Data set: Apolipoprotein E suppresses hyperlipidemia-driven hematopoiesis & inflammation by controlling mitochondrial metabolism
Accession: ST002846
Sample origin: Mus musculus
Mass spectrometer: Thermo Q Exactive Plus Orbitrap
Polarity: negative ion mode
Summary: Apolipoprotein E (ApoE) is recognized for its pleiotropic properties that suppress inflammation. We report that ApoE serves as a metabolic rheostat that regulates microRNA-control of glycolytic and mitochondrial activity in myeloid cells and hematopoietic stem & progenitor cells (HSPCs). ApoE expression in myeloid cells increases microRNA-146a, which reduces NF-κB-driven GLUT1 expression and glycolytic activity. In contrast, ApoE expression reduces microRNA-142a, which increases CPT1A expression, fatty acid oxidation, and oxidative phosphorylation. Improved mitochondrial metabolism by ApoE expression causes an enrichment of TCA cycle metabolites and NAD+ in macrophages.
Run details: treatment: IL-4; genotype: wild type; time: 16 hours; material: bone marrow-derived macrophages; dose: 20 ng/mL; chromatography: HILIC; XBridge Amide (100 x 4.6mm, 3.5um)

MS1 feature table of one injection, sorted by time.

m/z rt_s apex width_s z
141.012 56 8.8e4 16 -
125.900 58 6.6e4 38 -
128.036 61 1.2e6 12 -
130.957 68 4.8e5 86 -
128.036 70 1.2e6 12 -
73.030 70 5.3e5 42 -
119.031 70 8.3e4 40 -
141.012 75 8.3e4 24 -
119.017 77 7.5e5 14 -
278.001 78 7.4e4 87 -
119.031 82 8.4e4 40 -
143.036 82 4.9e4 29 -
116.973 83 8.1e5 90 -
69.010 87 8.0e5 28 -
160.912 90 8.8e4 173 -
119.017 94 7.6e5 21 -
132.947 94 5.4e5 215 -
91.030 94 3.6e5 100 -
114.936 94 6.8e4 131 -
171.832 94 6.1e4 50 -
85.030 96 2.2e5 97 -
119.031 96 8.3e4 52 -
73.030 99 4.7e5 22 -
144.067 99 1.2e5 226 -
141.011 101 9.8e4 52 -
125.900 101 7.6e4 38 -
118.030 101 6.6e4 168 -
134.865 102 1.7e5 69 -
167.837 102 1.0e5 107 -
116.973 104 8.6e5 26 1
92.928 104 3.1e5 161 -
126.905 106 2.7e5 164 -
92.026 106 1.9e5 178 -
91.030 108 3.8e5 14 -
105.046 108 2.0e5 412 -
82.030 108 1.0e5 191 -
96.009 108 7.8e4 191 -
79.030 108 5.7e4 121 -
73.030 109 4.9e5 17 -
125.900 109 8.5e4 31 -
118.899 109 7.2e4 12 -
140.842 109 7.2e4 12 -
95.025 109 6.9e4 185 -
97.041 109 6.0e4 191 -
119.017 114 7.7e5 9 -
143.036 114 5.4e4 38 -
69.010 121 9.7e5 317 -
85.005 121 1.8e5 227 -
149.995 121 1.8e5 163 -
66.018 123 7.3e4 180 -
280.008 125 5.0e4 61 -
135.895 127 8.9e5 7 -
130.957 127 8.3e5 78 -
194.906 127 7.2e5 126 -
210.932 127 5.4e5 154 -
132.900 127 4.0e5 7 -
132.955 127 3.1e5 161 -
137.892 127 2.5e5 7 -
134.944 127 2.2e5 216 -
165.838 127 1.4e5 7 -
163.841 127 1.4e5 7 -
94.991 127 1.2e5 228 -
162.843 127 6.3e4 9 -
277.007 132 1.0e6 120 1
243.046 132 8.1e4 101 -
354.985 132 6.2e4 85 -
304.053 132 5.3e4 83 -
356.982 134 4.7e4 29 -
241.031 137 1.2e6 95 -
215.015 137 6.1e5 38 1
243.028 137 3.5e5 132 -
190.971 137 2.8e5 42 -
319.008 137 1.4e5 86 1
125.900 137 7.6e4 14 -
112.041 137 6.3e4 186 -
192.968 139 2.1e5 31 -
128.010 139 1.9e5 234 -
141.022 139 9.0e4 174 -
89.044 139 5.7e4 175 -
135.971 141 4.4e5 164 -
236.992 142 5.6e4 179 -
203.023 144 1.8e5 54 -
154.037 144 1.3e5 19 -
299.005 144 7.4e4 33 -
259.041 144 5.5e4 85 -
142.975 144 5.1e4 178 -
202.026 146 1.3e5 43 1
209.934 146 1.3e5 173 1
143.021 146 1.3e5 189 -
92.035 146 1.2e5 230 -
125.900 146 8.6e4 21 -
283.029 146 8.0e4 35 -
218.007 146 7.4e4 50 -
72.993 146 5.0e4 130 -
314.981 146 4.8e4 45 -
90.028 147 1.0e5 230 -
175.002 149 2.9e5 124 -
192.959 149 6.3e4 186 -
328.959 149 6.0e4 35 -
83.025 151 4.0e5 144 -
